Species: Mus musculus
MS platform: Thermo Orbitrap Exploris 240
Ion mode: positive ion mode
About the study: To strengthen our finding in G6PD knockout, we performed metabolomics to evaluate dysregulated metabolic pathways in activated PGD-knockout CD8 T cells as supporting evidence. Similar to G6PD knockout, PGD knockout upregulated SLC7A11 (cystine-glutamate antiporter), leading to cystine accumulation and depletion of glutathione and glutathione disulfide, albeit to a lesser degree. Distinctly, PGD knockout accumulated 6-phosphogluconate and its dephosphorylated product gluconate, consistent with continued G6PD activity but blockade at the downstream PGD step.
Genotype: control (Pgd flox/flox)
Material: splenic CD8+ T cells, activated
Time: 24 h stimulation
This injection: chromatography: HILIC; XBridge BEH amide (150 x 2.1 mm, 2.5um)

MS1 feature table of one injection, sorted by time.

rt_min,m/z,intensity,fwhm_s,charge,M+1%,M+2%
15.11,660.683,1.2e5,7,-,-,-
15.11,622.727,1.1e5,7,-,-,-
15.11,560.726,1.1e5,7,-,-,-
15.11,136.943,7.7e4,25,-,-,-
15.11,760.639,7.5e4,7,-,-,-
15.11,662.681,6.8e4,7,-,-,-
15.11,462.768,4.9e4,7,-,-,-
15.11,562.724,4.0e4,9,-,-,-
15.11,176.885,3.9e4,24,-,-,-
15.11,233.085,3.9e4,11,-,-,-
15.13,398.770,2.6e5,8,-,-,-
15.13,360.814,1.5e5,6,-,-,-
15.13,400.768,9.1e4,7,-,-,-
15.13,498.726,8.2e4,9,-,-,-
15.13,260.857,6.8e4,7,-,-,-
15.13,644.709,6.4e4,6,-,-,-
15.13,396.790,5.9e4,9,-,-,-
15.13,624.725,4.7e4,7,-,-,-
15.13,356.778,4.4e4,9,-,-,-
15.13,362.812,4.0e4,9,-,-,-
15.13,500.724,3.7e4,8,-,-,-
15.13,744.665,3.5e4,6,-,-,-
15.15,218.866,2.9e5,8,-,-,-
15.15,234.834,1.9e5,8,-,-,-
15.15,354.780,1.5e5,8,-,-,-
15.15,314.845,1.5e5,9,-,-,-
15.15,258.878,1.0e5,9,-,-,-
15.15,290.800,8.5e4,8,-,-,-
15.15,482.752,8.1e4,6,-,-,-
15.15,160.896,6.6e4,4,-,-,-
15.15,606.753,6.5e4,7,-,-,-
15.15,276.908,6.0e4,9,-,-,-
15.15,444.796,5.3e4,6,-,-,-
15.15,344.840,4.8e4,8,-,-,-
15.15,198.876,4.8e4,9,-,-,-
15.15,544.752,4.5e4,6,-,-,-
15.15,316.843,4.1e4,9,-,-,-
15.15,436.725,3.9e4,9,-,-,-
15.15,372.746,3.6e4,8,-,-,-
15.17,196.878,5.6e5,9,-,-,-
15.17,382.796,2.4e5,7,-,-,-
15.17,420.751,1.0e5,6,-,-,-
15.17,380.816,8.0e4,8,-,-,-
15.17,318.918,7.2e4,10,-,-,-
15.17,384.794,6.8e4,7,-,-,-
15.17,340.804,4.2e4,7,-,-,-
15.17,628.735,3.7e4,7,-,-,-
15.18,338.806,2.0e5,7,-,-,-
15.18,298.871,2.0e5,8,-,-,-
15.18,158.922,1.5e5,11,-,-,-
15.18,274.826,1.0e5,7,-,-,-
15.18,356.772,4.7e4,6,-,-,-
15.18,466.778,4.7e4,7,-,-,-
15.18,406.775,4.4e4,6,-,-,-
15.20,322.832,4.0e5,7,-,-,-
15.20,366.822,1.7e5,8,-,-,-
15.20,202.892,1.7e5,8,-,-,-
15.20,404.777,1.6e5,6,-,-,-
15.20,324.830,6.4e4,8,-,-,-
15.20,340.798,6.1e4,7,-,-,-
15.20,444.770,4.6e4,6,-,-,-
15.20,488.760,4.2e4,4,-,-,-
15.20,368.820,3.6e4,7,-,-,-
15.22,258.936,6.1e5,10,1,3,10
15.22,388.804,2.8e5,7,-,-,-
15.22,364.842,1.4e5,8,-,-,-
15.22,258.852,1.2e5,8,-,-,-
15.22,242.904,1.0e5,11,-,-,-
15.22,390.801,5.2e4,7,-,-,-
15.22,510.741,4.0e4,7,-,-,-
15.22,450.804,3.7e4,7,-,-,-
15.24,180.904,6.1e5,10,-,-,-
15.24,282.897,4.0e5,8,-,-,-
15.24,350.848,2.5e5,8,-,-,-
15.24,428.796,1.1e5,6,-,-,-
15.24,494.768,7.8e4,6,-,-,-
15.24,308.856,7.2e4,7,-,-,-
15.24,324.824,4.6e4,7,-,-,-
15.24,470.807,4.4e4,8,-,-,-
15.24,284.895,4.2e4,9,-,-,-
15.24,364.816,3.8e4,7,-,-,-
15.24,298.845,3.4e4,6,-,-,-
15.26,372.830,4.6e5,7,-,-,-
15.26,324.907,3.1e5,10,-,-,-
15.26,382.949,2.1e5,11,1,9,14
15.26,412.822,1.7e5,7,-,-,-
15.26,364.900,1.5e5,8,-,-,-
15.26,478.794,1.1e5,7,-,-,-
15.26,388.861,7.4e4,8,-,-,-
15.26,374.827,5.3e4,6,-,-,-
15.26,122.964,3.7e4,16,-,-,-
15.26,326.905,3.7e4,8,-,-,-
15.27,348.869,3.0e5,10,-,-,-
15.27,242.878,2.0e5,10,-,-,-
15.27,430.872,1.4e5,13,-,-,-
15.27,224.912,1.3e5,9,-,-,-
15.27,446.903,6.6e4,8,-,-,-
15.27,456.812,6.3e4,8,-,-,-
15.27,348.843,4.8e4,7,-,-,-
15.27,434.830,4.4e4,7,-,-,-
15.27,358.854,3.8e4,8,-,-,-
15.29,396.848,2.8e5,9,-,-,-
15.29,462.820,1.7e5,9,-,-,-
15.29,406.911,1.7e5,21,-,-,-
15.29,282.871,1.2e5,9,-,-,-
15.29,292.882,6.4e4,9,-,-,-
15.29,470.864,5.6e4,8,-,-,-
15.31,334.874,5.9e5,10,-,-,-
15.31,179.035,1.9e5,6,-,-,-
15.31,440.838,1.5e5,9,-,-,-
15.31,262.907,8.3e4,15,-,-,-
15.31,181.033,6.3e4,6,-,-,-
15.31,284.962,4.9e4,8,-,-,-
15.31,336.872,4.1e4,7,-,-,-
15.31,220.896,4.0e4,9,-,-,-
15.32,226.931,3.5e5,13,-,-,-
15.32,416.877,2.0e5,12,-,-,-
15.32,372.887,2.0e5,10,-,-,-
15.32,418.856,1.5e5,10,-,-,-
15.32,160.958,1.3e5,16,-,-,-
15.32,454.833,1.2e5,16,-,-,-
15.32,502.839,9.4e4,8,-,-,-
15.32,312.892,8.8e4,10,-,-,-
15.32,524.821,8.1e4,8,-,-,-
15.32,234.910,5.1e4,9,-,-,-
15.32,542.857,4.5e4,6,-,-,-
15.32,608.803,4.3e4,5,-,-,-
15.32,630.784,4.0e4,7,-,-,-
15.32,429.847,3.6e4,5,-,-,-
15.34,438.859,2.7e5,12,-,-,-
15.34,430.929,2.5e5,17,-,-,-
15.34,454.890,1.8e5,12,-,-,-
15.34,478.852,7.4e4,9,-,-,-
15.34,174.160,6.0e4,9,-,-,-
15.34,267.918,5.3e4,8,-,-,-
15.34,309.929,4.7e4,9,-,-,-
15.34,396.874,4.2e4,7,-,-,-
15.34,349.921,4.1e4,6,-,-,-
15.34,586.822,4.1e4,7,-,-,-
15.34,234.924,3.7e4,8,-,-,-
15.34,391.932,3.7e4,8,-,-,-
15.36,414.898,6.0e5,14,-,-,-
15.36,380.875,3.8e5,13,-,-,-
15.36,432.851,1.5e5,10,-,-,-
15.36,520.862,1.2e5,14,-,-,-
15.36,536.893,1.0e5,11,-,-,-
15.36,493.820,6.5e4,6,-,-,-
15.36,544.823,5.9e4,10,-,-,-
15.36,350.924,4.5e4,7,-,-,-
15.36,292.877,3.9e4,5,-,-,-
15.37,392.916,2.0e5,20,-,-,-
15.37,512.932,1.7e5,25,-,-,-
15.37,474.843,8.3e4,8,-,-,-
15.37,443.842,6.6e4,9,-,-,-
15.37,215.125,5.5e4,10,-,-,-
15.37,527.824,4.6e4,4,-,-,-
15.37,670.804,4.3e4,7,-,-,-
15.37,516.833,3.9e4,6,-,-,-
15.39,496.901,2.9e5,20,-,-,-
15.39,602.865,1.0e5,14,-,-,-
15.39,530.829,8.9e4,13,-,-,-
15.39,415.959,7.9e4,8,-,-,-
15.39,292.970,7.2e4,5,-,-,-
15.39,552.810,6.4e4,8,-,-,-
15.39,532.961,5.9e4,5,-,-,-
15.40,592.829,1.1e5,15,-,-,-
15.40,187.006,1.1e5,10,-,-,-
15.40,485.834,1.0e5,9,1,43,-
15.40,421.861,9.0e4,8,-,-,-
15.40,462.862,8.1e4,7,-,-,-
15.40,567.836,6.6e4,5,-,-,-
15.40,431.862,6.3e4,6,-,-,-
15.40,458.862,4.7e4,7,-,-,-
15.42,424.865,5.6e5,18,-,-,-
15.42,472.940,5.1e5,22,-,-,-
15.42,435.855,1.4e5,14,-,-,-
15.42,477.847,1.2e5,17,-,-,-
15.42,461.872,1.2e5,12,-,-,-
15.42,614.811,6.6e4,8,-,-,-
15.42,251.032,6.3e4,8,-,-,-
15.42,234.926,6.1e4,8,-,-,-
15.43,578.904,2.0e5,23,-,-,-
15.43,556.923,1.0e5,18,-,-,-
15.43,676.812,7.2e4,9,-,-,-
15.43,498.881,7.2e4,12,-,-,-
15.43,460.841,7.1e4,12,-,-,-
15.43,471.874,6.9e4,5,-,-,-
15.43,186.984,6.5e4,9,-,-,-
15.43,307.896,6.3e4,6,-,-,-
15.45,570.848,1.4e5,14,-,-,-
15.45,235.921,1.2e5,20,-,-,-
15.45,474.920,1.2e5,15,-,-,-
15.45,501.885,1.1e5,16,-,-,-
15.45,543.875,8.4e4,8,-,-,-
15.45,558.902,8.0e4,8,-,-,-
15.45,439.912,5.9e4,9,-,-,-
15.46,612.985,1.3e5,23,-,-,-
15.46,566.847,9.0e4,8,-,-,-
15.46,419.882,8.7e4,10,-,-,-
15.46,530.415,8.6e4,8,-,-,-
15.46,555.856,7.5e4,9,-,-,-
15.46,519.838,7.1e4,8,-,-,-
15.46,450.976,6.8e4,9,-,-,-
15.46,638.926,6.6e4,8,-,-,-
15.48,554.867,1.4e5,15,-,-,-
15.48,654.828,1.1e5,14,-,-,-
15.48,455.865,1.0e5,8,-,-,-
15.48,406.968,8.8e4,15,-,-,-
15.48,526.884,8.4e4,13,-,-,-
15.48,392.934,8.0e4,13,-,-,-
15.48,513.865,7.2e4,8,-,-,-
15.48,401.907,6.7e4,9,-,-,-
15.49,268.988,6.4e5,9,-,-,-
15.49,554.943,3.0e5,27,-,-,-
15.49,268.984,2.1e5,22,-,-,-
15.49,636.947,1.9e5,24,-,-,-
15.49,553.877,1.4e5,12,-,-,-
15.49,418.892,1.4e5,15,-,-,-
15.49,187.005,1.3e5,8,-,-,-
15.49,612.832,1.2e5,18,-,-,-
15.49,377.918,1.2e5,22,-,-,-
15.49,435.932,1.1e5,16,-,-,-
15.49,268.977,9.9e4,6,-,-,-
15.49,206.055,8.9e4,22,-,-,-
15.49,594.936,8.3e4,13,-,-,-
15.51,530.982,3.8e5,27,-,-,-
15.51,582.898,1.7e5,20,-,-,-
15.51,447.913,1.5e5,23,-,-,-
15.51,489.904,1.3e5,16,-,-,-
15.51,544.881,1.2e5,28,-,-,-
15.51,477.923,8.0e4,11,-,-,-
15.52,187.002,5.5e5,4,-,-,-
15.52,488.914,2.6e5,25,-,-,-
15.52,500.895,2.4e5,25,-,-,-
15.52,541.897,2.0e5,24,-,-,-
15.52,292.948,1.9e5,18,-,-,-
15.52,588.871,1.9e5,25,-,-,-
15.52,660.908,1.4e5,25,-,-,-
15.52,594.879,1.4e5,24,-,-,-
15.52,449.982,9.8e4,18,-,-,-
15.52,735.836,7.5e4,6,-,-,-
15.54,186.988,3.2e5,10,-,-,-
15.54,611.919,1.8e5,18,-,-,-
15.54,518.848,1.2e5,13,-,-,-
15.54,226.979,9.4e4,19,-,-,-
15.54,600.852,8.9e4,8,-,-,-
15.56,187.004,2.9e5,15,-,-,-
15.56,570.917,2.2e5,23,-,-,-
15.56,546.956,2.1e5,19,-,-,-
15.56,252.953,1.5e5,27,-,-,-
15.56,896.881,1.1e5,19,-,-,-
15.56,571.830,1.0e5,17,-,-,-
15.57,453.886,4.2e5,25,-,-,-
15.57,227.983,3.5e5,25,-,-,-
15.57,369.903,3.0e5,23,-,-,-
15.57,517.935,2.9e5,22,-,-,-
15.57,566.889,1.9e5,25,-,-,-
15.57,629.872,1.7e5,22,-,-,-
15.57,587.958,1.6e5,18,-,-,-
15.57,433.022,1.5e5,12,-,-,-
15.57,270.977,1.2e5,21,-,-,-
15.57,512.875,1.1e5,19,-,-,-
15.57,250.956,1.0e5,11,-,-,-
15.57,459.940,9.7e4,13,-,-,-
15.57,482.931,8.7e4,12,-,-,-
15.57,318.925,8.5e4,15,-,-,-
15.59,476.934,3.1e5,22,-,-,-
15.59,505.954,2.3e5,21,-,-,-
15.59,587.392,2.1e5,19,-,-,-
15.59,440.426,1.9e5,8,-,-,-
15.59,652.921,1.5e5,20,-,-,-
15.59,536.878,1.3e5,15,-,-,-
15.59,664.824,1.2e5,14,-,-,-
15.59,670.873,1.2e5,23,-,-,-
15.59,693.922,1.1e5,16,-,-,-
15.59,590.850,8.9e4,17,-,-,-
15.60,529.916,2.7e5,22,-,-,-
15.60,228.992,2.6e5,24,-,-,-
15.60,698.904,1.9e5,16,-,-,-
15.60,406.940,1.8e5,20,-,-,-
15.60,185.115,1.7e5,31,-,-,-
15.60,692.855,1.6e5,21,-,-,-
15.60,640.940,1.5e5,13,-,-,-
15.60,623.900,1.4e5,21,-,-,-
15.60,250.957,1.1e5,29,-,-,-
15.60,718.950,1.1e5,19,-,-,-
15.62,452.896,4.6e5,22,-,-,-
15.62,534.410,4.4e5,17,-,-,-
15.62,481.930,4.0e5,20,-,-,-
15.62,520.946,3.2e5,23,-,-,-
15.62,657.415,2.8e5,17,-,-,-
15.62,558.937,2.6e5,20,-,-,-
15.62,269.019,2.0e5,10,-,-,-
15.62,433.022,2.0e5,18,-,-,-
15.62,187.006,1.8e5,11,-,-,-
15.62,413.267,1.8e5,24,-,-,-
15.62,872.920,1.8e5,19,-,-,-
15.62,268.981,1.7e5,22,-,-,-
15.62,459.950,1.6e5,20,-,-,-
15.62,732.875,1.6e5,23,-,-,-
15.62,546.390,1.6e5,21,-,-,-
15.62,186.985,1.5e5,18,-,-,-
15.62,500.992,1.4e5,21,-,-,-
15.62,885.883,1.3e5,14,-,-,-
15.62,423.874,1.2e5,26,-,-,-
15.63,269.011,5.2e5,18,-,-,-
15.63,640.863,2.2e5,21,-,-,-
15.63,435.961,2.1e5,15,-,-,-
15.63,740.896,1.8e5,16,-,-,-
15.63,639.874,1.5e5,17,-,-,-
15.63,374.976,1.5e5,19,-,-,-
15.63,599.939,1.5e5,18,-,-,-
15.63,894.902,1.4e5,17,-,-,-
15.63,534.976,1.3e5,13,-,-,-
15.63,351.020,1.1e5,17,-,-,-
15.63,292.974,1.1e5,13,-,-,-
15.63,775.849,1.1e5,5,-,-,-
15.63,605.422,1.1e5,12,-,-,-
15.63,515.030,1.0e5,13,-,-,-
15.63,350.187,8.9e4,5,-,-,-
15.65,660.965,6.6e5,18,-,-,-
15.65,648.892,4.0e5,23,-,-,-
15.65,628.883,3.8e5,19,-,-,-
15.65,351.013,2.9e5,19,-,-,-
15.65,292.949,2.5e5,22,-,-,-
15.65,226.980,2.2e5,17,-,-,-
15.65,432.985,2.1e5,18,-,-,-
15.65,440.426,2.1e5,10,-,-,-
15.65,172.980,2.0e5,24,-,-,-
15.65,652.845,1.9e5,20,-,-,-
15.65,374.947,1.8e5,21,-,-,-
15.65,269.016,1.6e5,24,-,-,-
15.65,358.912,1.4e5,13,-,-,-
15.65,862.423,1.4e5,10,-,-,-
15.65,442.951,1.0e5,17,-,-,-
15.66,680.019,6.1e5,14,1,28,-
15.66,563.431,6.0e5,15,-,-,-
15.66,564.910,5.0e5,22,-,-,-
15.66,686.436,3.8e5,13,-,-,-
15.66,727.941,2.9e5,16,-,-,-
15.66,505.878,2.8e5,24,-,-,-
15.66,544.907,2.7e5,23,-,-,-
15.66,686.924,2.4e5,14,-,-,-
15.66,914.904,2.1e5,8,-,-,-
15.66,328.902,1.6e5,23,-,-,-
15.66,592.940,1.6e5,15,-,-,-
15.66,547.380,1.5e5,20,-,-,-
15.66,522.928,1.4e5,26,-,-,-
15.66,721.877,1.3e5,16,-,-,-
15.66,488.943,1.1e5,13,-,-,-
15.66,387.444,1.1e5,6,-,-,-
15.68,767.939,5.5e5,13,2,54,-
15.68,810.919,5.0e5,17,1,17,-
15.68,706.934,4.9e5,20,-,-,-
15.68,626.910,3.9e5,22,-,-,-
15.68,551.939,3.8e5,14,-,-,-
15.68,510.938,3.7e5,17,-,-,-
15.68,227.657,3.6e5,21,-,-,-
15.68,788.938,3.1e5,19,-,-,-
15.68,690.995,2.8e5,9,-,-,-
15.68,494.887,2.7e5,21,-,-,-
15.68,350.987,2.6e5,19,-,-,-
15.68,812.899,2.6e5,20,-,-,-
15.68,708.914,2.5e5,22,-,-,-
15.68,948.985,2.4e5,11,-,-,-
15.68,551.952,2.3e5,14,-,-,-
15.68,511.928,2.2e5,15,-,-,-
15.68,523.908,2.1e5,16,-,-,-
15.68,703.476,1.9e5,12,-,-,-
15.68,873.901,1.9e5,13,1,78,-
15.68,416.466,1.9e5,16,-,-,-
15.68,809.440,1.9e5,11,2,109,-
15.68,925.024,1.8e5,12,-,-,-
15.68,522.919,1.7e5,13,-,-,-
15.68,833.891,1.7e5,12,-,-,-
15.68,135.003,1.6e5,11,-,-,-
15.68,334.956,1.5e5,24,-,-,-
15.68,563.922,1.5e5,20,-,-,-
15.68,734.848,1.5e5,21,-,-,-
15.68,710.892,1.2e5,23,-,-,-
15.68,687.913,1.2e5,11,-,-,-
15.68,814.878,1.2e5,21,-,-,-
15.68,600.969,1.0e5,5,-,-,-
15.68,250.941,1.0e5,27,-,-,-
15.68,538.927,1.0e5,8,-,-,-
15.68,598.992,9.0e4,4,-,-,-
15.69,469.448,6.1e5,17,2,34,-
15.69,697.916,6.0e5,16,2,48,-
15.69,786.959,5.6e5,15,-,-,-
15.69,890.943,4.5e5,13,1,23,-
15.69,457.468,4.4e5,13,-,-,-
15.69,568.491,4.2e5,12,-,-,-
15.69,357.923,4.1e5,21,-,-,-
15.69,470.926,4.1e5,20,-,-,-
15.69,604.921,3.6e5,13,-,-,-
15.69,294.939,2.9e5,26,-,-,-
15.69,739.905,2.8e5,15,-,-,-
15.69,861.922,2.7e5,12,-,-,-
15.69,399.913,2.7e5,18,-,-,-
15.69,598.872,2.5e5,17,-,-,-
